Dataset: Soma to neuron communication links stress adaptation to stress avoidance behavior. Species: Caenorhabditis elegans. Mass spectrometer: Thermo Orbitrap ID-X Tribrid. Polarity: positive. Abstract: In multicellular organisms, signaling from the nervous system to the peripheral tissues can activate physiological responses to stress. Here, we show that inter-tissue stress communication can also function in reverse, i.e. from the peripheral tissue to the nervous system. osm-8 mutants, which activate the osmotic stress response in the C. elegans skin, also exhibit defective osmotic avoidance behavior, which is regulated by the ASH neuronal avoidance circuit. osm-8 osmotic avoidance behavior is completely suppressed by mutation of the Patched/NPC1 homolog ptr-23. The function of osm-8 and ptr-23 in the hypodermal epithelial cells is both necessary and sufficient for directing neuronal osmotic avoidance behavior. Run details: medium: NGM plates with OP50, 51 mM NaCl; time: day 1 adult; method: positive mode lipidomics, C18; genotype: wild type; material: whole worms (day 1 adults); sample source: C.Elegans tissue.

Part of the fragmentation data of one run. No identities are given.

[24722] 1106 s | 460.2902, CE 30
159.0654 100
88.1120 76
119.0852 63
383.3145 62
102.1276 39
59.9184 26

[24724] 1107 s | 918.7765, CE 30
277.2147 100
265.3501 66
221.3987 63
131.7382 62
165.6520 60
299.5582 58
103.9545 57

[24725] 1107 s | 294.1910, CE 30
100.0651 100
73.2311 84
60.3254 83

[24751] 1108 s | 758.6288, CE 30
184.0725 100
81.0697 75
95.0854 67
357.8241 47
316.3312 44
164.8028 43
238.1227 43
236.2896 39

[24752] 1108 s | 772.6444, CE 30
184.0729 100
88.1120 70
353.3052 21
327.8557 16

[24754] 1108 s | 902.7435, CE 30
293.2107 100
95.0854 76
575.5040 62
122.9326 42

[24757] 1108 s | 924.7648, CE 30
132.7377 100
114.3501 89
100.5687 80
153.3663 71

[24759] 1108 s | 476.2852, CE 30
88.1120 100
102.1279 39
79.2637 36
87.2562 34
104.4143 33
76.4694 32
435.3622 30
269.5184 29

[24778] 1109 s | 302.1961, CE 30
54.4281 100
98.6413 98
238.8204 96

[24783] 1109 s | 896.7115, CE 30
896.7141 100
184.0731 72
132.1333 7
170.1222 6
419.8037 5

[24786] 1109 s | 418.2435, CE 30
88.1120 100
147.0063 23
117.1397 21
72.7021 20
110.6999 19

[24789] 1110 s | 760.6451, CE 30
184.0734 100
503.9100 94
530.7229 86
557.3760 79
121.1530 79

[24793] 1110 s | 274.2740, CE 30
274.2744 100
161.6274 14
156.9860 13
211.1341 13

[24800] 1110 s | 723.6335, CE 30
88.1117 100
249.2426 47
96.6345 47
96.1030 46
108.2782 45

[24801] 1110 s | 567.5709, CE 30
111.1168 100
97.1012 93
83.0856 79
88.1118 49
71.0854 43
85.1010 33
276.9068 32
509.6650 28

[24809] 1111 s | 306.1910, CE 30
113.0594 100
145.6035 100
85.3608 98
52.8357 90
101.0458 84

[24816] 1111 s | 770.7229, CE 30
184.0729 100
451.3788 87
212.1889 51
81.0697 50
406.8639 43

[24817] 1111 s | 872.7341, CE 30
184.0728 100
213.6585 77
117.1890 70
96.4866 70
100.7707 66
101.1388 58

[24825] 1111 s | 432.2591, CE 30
88.1118 100
102.1280 17
59.0603 16
355.2852 14

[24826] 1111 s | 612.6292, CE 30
116.7555 100
73.4852 99
188.6157 91

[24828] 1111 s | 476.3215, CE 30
88.1120 100
59.0604 67
94.9867 41
74.0964 37
307.9128 32
106.8480 29

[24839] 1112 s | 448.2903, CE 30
88.1119 100
102.1278 16
64.2947 11
221.8526 9

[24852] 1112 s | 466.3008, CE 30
88.1122 100
449.1823 69
171.9375 66
239.9597 66
447.4647 65
186.2374 62
183.8987 61

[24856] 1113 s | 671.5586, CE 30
671.5612 100
475.3890 27
133.0862 26
424.0703 24
154.1818 24
231.2740 23

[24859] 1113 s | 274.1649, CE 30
193.1230 100
267.3607 80
75.5224 76
84.0509 60
138.3582 60
136.7021 59
94.4133 57

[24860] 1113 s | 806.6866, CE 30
184.0737 100
315.5298 18
128.2582 18

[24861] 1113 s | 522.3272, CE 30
88.1119 100
59.4708 44
63.1369 37
378.5707 32

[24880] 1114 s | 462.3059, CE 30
88.1120 100
102.1274 37
85.0557 18
123.0802 18

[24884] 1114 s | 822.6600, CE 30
184.0737 100
503.4086 43
123.1172 36
117.0695 31
589.5187 31

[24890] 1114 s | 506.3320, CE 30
88.1120 100
95.0852 19
136.9904 13
450.7283 13

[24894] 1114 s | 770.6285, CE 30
688.6235 100
184.0737 81
451.3809 78
505.4240 73
93.0699 56
121.1012 54
102.1275 50
81.0700 38
497.1546 37

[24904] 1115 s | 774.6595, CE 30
184.0731 100
633.6152 25
95.0854 19
138.9758 18
434.5195 16
283.3499 15

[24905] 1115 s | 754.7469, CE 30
88.1119 100
89.1155 7
118.1229 6
306.0844 5

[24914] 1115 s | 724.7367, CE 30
88.1119 100
89.1159 10
152.8709 8
225.1053 8

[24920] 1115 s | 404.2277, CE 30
88.1120 100
217.7692 18
257.2877 17
204.1712 17

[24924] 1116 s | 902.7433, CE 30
95.0853 100
267.7726 63
810.5058 56
246.2224 55
293.2119 55
109.1007 55
622.0745 53
236.2957 53
342.8307 53
121.1014 52

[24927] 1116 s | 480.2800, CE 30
88.1119 100
73.8929 16
205.0250 15
371.7608 15
96.8562 14
219.8405 14
269.7359 13

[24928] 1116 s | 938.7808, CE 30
358.1204 100
102.3735 95

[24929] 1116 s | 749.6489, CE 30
88.1120 100
357.9029 8
189.0044 8
285.1021 8
178.0173 8

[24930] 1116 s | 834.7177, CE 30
184.0730 100
95.0857 88
515.4042 77
121.1007 72
133.1007 59
119.0866 59
93.0703 45
374.6683 44
337.2734 43

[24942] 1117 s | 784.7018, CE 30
184.0731 100
118.1231 44
113.0595 43
95.0856 33
242.9858 29

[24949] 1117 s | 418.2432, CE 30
88.1118 100
102.1275 25
95.9190 23
53.9204 22

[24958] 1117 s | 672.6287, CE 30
89.0596 100
133.0868 78
95.0854 50
123.1175 44
293.2278 39
277.2154 38
97.1014 37
287.8858 36
109.1016 35
663.4917 34

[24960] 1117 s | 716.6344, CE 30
89.0596 100
133.0860 63
121.1015 41
95.0854 37
452.8719 33
222.2552 33

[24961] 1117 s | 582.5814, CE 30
88.1121 100
426.9786 47
294.0360 43
83.8662 40
342.7690 40

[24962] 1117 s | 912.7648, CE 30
122.4114 100
350.5296 93
207.0853 86
232.8578 84
95.9977 79

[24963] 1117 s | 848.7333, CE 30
184.0738 100
95.0855 50
385.4524 41
241.2897 38
109.1012 34

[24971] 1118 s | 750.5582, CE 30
88.1119 100
442.0706 3
126.9174 3
270.0183 3
223.9145 3

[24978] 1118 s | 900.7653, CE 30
95.0859 100
184.0732 96
109.1009 88
561.4866 87
176.1414 83
493.9005 78
564.6318 73
107.0856 71

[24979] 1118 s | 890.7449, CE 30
184.0731 100
95.0854 3
293.2121 2
106.0335 2

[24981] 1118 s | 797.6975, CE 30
197.0807 100
184.0733 54
109.1010 45
104.1416 41
344.3766 36
151.8137 35

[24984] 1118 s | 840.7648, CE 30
250.2537 100
102.1275 96
251.2566 88
660.6642 35
239.2575 30
177.8976 29
95.0853 25

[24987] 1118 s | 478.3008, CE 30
88.1119 100
124.2342 3
240.8469 2
62.3000 2
164.4550 2
66.3417 2
180.4714 2
62.3936 2
51.5255 2
133.1323 2

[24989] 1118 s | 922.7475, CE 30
184.0740 100
121.1021 55
325.2758 53
135.1174 51
603.4992 41
379.8021 38
199.1128 37

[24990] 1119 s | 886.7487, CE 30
184.0739 100
163.8457 37
95.9323 36
256.9431 32
294.6779 32
107.0860 30

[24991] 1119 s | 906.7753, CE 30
577.5251 100
435.2863 97
102.1281 90
890.0476 90
179.9118 88
130.0218 88
151.1119 84
428.9219 83
196.2193 80
196.2439 78

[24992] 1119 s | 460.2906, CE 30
159.0653 100
119.0856 88
88.1118 64
383.3160 64
102.1278 46
135.0804 32

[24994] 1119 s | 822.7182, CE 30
519.4393 100
184.0736 94
589.5219 92
95.0857 79
575.5011 72
93.0698 62
107.0853 52
131.0856 51
121.1008 38
250.2518 37

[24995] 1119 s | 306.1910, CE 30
54.7791 100
85.2869 91
118.5696 89
89.0673 87

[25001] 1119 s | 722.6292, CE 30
141.2689 100
184.0755 96

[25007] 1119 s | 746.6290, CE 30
133.0861 100
423.3495 90
95.0858 88
89.0593 76
627.5305 73
109.1014 62
447.3463 59
93.0698 54
81.0695 45
121.1014 45

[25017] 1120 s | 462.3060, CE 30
88.1121 100
102.1276 24
59.3016 20
84.4779 18

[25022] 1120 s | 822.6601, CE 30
184.0740 100
519.4443 53
503.4080 46
575.5052 36
121.1001 36
123.1180 33
116.0455 32
535.3068 31
130.0776 31

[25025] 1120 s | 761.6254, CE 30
761.6253 100
184.0735 49
165.6345 29
125.6028 21
180.0184 18

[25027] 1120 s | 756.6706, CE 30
135.1167 100
437.3651 91
184.0736 89
529.4253 88
95.0857 74
354.2671 64
93.0696 64
109.1014 52
115.9234 51
97.0659 50

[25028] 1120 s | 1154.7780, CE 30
133.0647 100
517.3557 70
635.4337 69
367.2857 51
363.1711 41
229.1229 41
563.5448 39
585.3153 33
540.0784 33

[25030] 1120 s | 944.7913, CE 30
921.1586 100
330.2484 80
466.4523 75

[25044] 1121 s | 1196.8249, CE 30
490.3031 100
1000.6014 95
811.7693 91
188.8405 83

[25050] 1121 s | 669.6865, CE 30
651.6407 100
250.2534 92
251.2567 73
606.6210 71
127.0151 64
135.9028 63
518.9075 62
139.8846 58
386.1359 58
85.9900 57

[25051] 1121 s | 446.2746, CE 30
88.1118 100
102.1271 22
269.3879 15
70.5357 14
166.5326 14
194.8022 14

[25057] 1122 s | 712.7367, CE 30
88.1122 100
631.6245 70
250.2521 64
471.3839 41
95.0855 38

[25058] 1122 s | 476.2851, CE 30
88.1122 100
59.0603 45
74.0963 36
102.1274 34
224.9633 28
66.9702 27

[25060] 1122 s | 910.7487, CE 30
184.0734 100
95.0856 45
886.9349 35
139.8361 32

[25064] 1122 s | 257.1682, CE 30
257.1678 100
155.3917 17
175.0892 15
78.7814 15
50.2870 13
53.1685 13

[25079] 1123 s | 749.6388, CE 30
88.1119 100
451.8634 11
252.8088 9
737.0575 9
102.8564 9

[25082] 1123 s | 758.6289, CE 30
121.1015 100
184.0724 97
109.1008 86
439.3851 84
529.4279 60
557.4533 58
178.0920 51

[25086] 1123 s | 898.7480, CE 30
184.0731 100
852.7999 29
109.1009 27
123.1187 24
159.1173 23
97.8664 21
430.5293 20
185.0776 19
342.9127 18
121.0999 17

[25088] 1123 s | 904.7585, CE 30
102.1277 100
532.6126 89
109.1017 84
149.9249 75

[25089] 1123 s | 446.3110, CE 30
88.1120 100
102.1274 39
83.9390 21
160.2103 20

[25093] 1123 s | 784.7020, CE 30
184.0737 100
465.3962 68
95.0855 43
145.1016 39
121.1012 38
119.0846 33
107.0854 32
118.1231 31
119.9306 29

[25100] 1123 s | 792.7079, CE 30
102.1280 100
184.0732 50
375.3755 41
220.9678 36

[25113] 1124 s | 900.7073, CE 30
109.1016 100
184.0744 89
561.4923 80
431.9015 67
245.7228 65
95.0855 64
684.4216 64
541.0081 63
525.0228 61
223.8058 56

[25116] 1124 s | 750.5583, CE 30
88.1119 100
305.0173 4
119.8949 3
553.8663 3
361.2170 3
627.2310 3

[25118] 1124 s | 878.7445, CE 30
95.0852 100
135.1166 97
549.4797 96
559.4691 89
109.1009 76
121.1013 73
498.3964 65
172.1644 62
224.9538 62
221.8330 54

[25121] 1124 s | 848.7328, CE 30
184.0735 100
95.0854 63
109.1014 58
107.0853 44
119.0858 42
563.4669 37
545.4513 33
135.1169 33
121.1014 30

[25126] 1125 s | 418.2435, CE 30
88.1119 100
102.1271 56
150.9862 38
59.0603 36
189.8901 33

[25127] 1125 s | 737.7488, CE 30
102.1274 100
250.2510 2
635.7464 2
606.2573 2

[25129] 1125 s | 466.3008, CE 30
88.1120 100
338.8835 86
97.0649 84
56.4210 78
152.4694 73

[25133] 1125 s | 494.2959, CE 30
102.1280 100
125.7150 48
331.7657 47
228.3104 47
55.7484 47
188.5754 41
224.3935 40
60.0235 40

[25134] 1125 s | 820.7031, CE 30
184.0740 100
535.4387 76
95.0856 48
589.5139 39

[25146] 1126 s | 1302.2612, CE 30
250.2528 100
618.6194 27
268.2635 13
238.2553 13
643.8202 11
832.2012 10
141.0139 10
764.5061 9
386.2989 9

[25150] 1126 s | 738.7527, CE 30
102.1275 100
103.1309 14
385.9019 7
302.9607 6
163.0645 6

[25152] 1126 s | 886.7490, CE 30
549.4903 100
184.0732 87
95.0854 55
109.1009 50
440.6622 44
121.1006 43
104.9840 40
382.7150 39

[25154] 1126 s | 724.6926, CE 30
88.1120 100
89.1154 11
250.2537 5
697.5510 2

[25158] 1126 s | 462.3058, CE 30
88.1119 100
102.1276 66
105.1251 40
316.9215 38
256.0062 35
56.9225 32
122.1594 31

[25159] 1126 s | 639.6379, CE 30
251.2567 100
250.2518 67
252.2595 34
269.2672 14
102.1275 13

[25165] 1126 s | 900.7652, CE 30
95.0854 100
587.4987 81
287.2394 79
117.0724 58

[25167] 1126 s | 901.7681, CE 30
121.1014 100
118.0871 70
145.9878 69

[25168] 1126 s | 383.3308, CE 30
383.3316 100
88.1123 28
56.5289 15
291.1204 13
139.2077 13

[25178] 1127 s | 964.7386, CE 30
759.6111 100
427.7165 95

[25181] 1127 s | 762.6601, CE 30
184.0740 100
530.6113 81
399.1352 76
188.8468 74

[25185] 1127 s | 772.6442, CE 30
184.0729 100
677.2141 25
552.9484 23
231.1149 22
319.9481 22
139.0518 19

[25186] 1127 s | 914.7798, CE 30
184.0733 100
286.2277 92
457.3625 89

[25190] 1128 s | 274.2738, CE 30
274.2739 100
211.1325 21
221.1172 14
75.5376 14
149.2528 13
56.4700 13

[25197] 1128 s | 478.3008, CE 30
88.1119 100
97.0640 2
65.4052 2
152.9080 2
128.5105 2
176.5699 2

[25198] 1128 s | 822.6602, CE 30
184.0729 100
121.1011 89
337.2755 84
95.0848 68
270.7591 64
221.2209 62

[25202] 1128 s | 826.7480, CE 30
88.1118 100
184.0739 20
448.8759 8
507.5312 8
553.2431 8
190.0101 7
123.9766 7

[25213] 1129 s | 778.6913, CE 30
88.1119 100

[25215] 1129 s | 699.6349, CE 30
681.6583 100
268.2633 41
663.6479 29
296.2945 27
269.2668 22
250.2528 18
286.2740 18
297.2982 17
680.6527 16
278.2841 13

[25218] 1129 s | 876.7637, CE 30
184.0732 100
185.0765 11
561.4866 11
599.4998 8
95.0855 5
109.1007 4
97.1016 3
207.2059 2
305.3808 2

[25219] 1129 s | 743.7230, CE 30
680.6522 100
709.3908 37
237.2698 32
296.2980 31
157.8649 30
119.0124 30
355.3947 30
539.5984 29
81.9434 29
482.2206 28

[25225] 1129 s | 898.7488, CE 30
184.0735 100
95.0852 50
585.4980 41
587.4990 39
121.1013 38
119.0858 36
319.3735 31
461.3320 30
157.9437 27

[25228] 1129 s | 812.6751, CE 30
184.0744 100
197.0813 80
692.3646 55
236.8100 55
105.0431 51
679.7653 48

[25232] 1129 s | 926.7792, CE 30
109.1012 100
289.8510 95
133.1003 89

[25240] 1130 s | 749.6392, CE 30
88.1120 100
197.1258 8
612.2660 7
138.8246 7
285.6844 7
414.4777 6
406.9167 6

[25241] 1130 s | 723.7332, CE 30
88.1118 100
83.2235 18

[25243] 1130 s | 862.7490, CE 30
109.1014 100
184.0730 80
549.4897 79
559.4733 78
95.0852 74
145.1008 48
201.1649 45
462.2221 45
131.0844 44
219.2090 44

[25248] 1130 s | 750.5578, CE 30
88.1119 100
522.0880 3
126.1111 3
367.8824 3
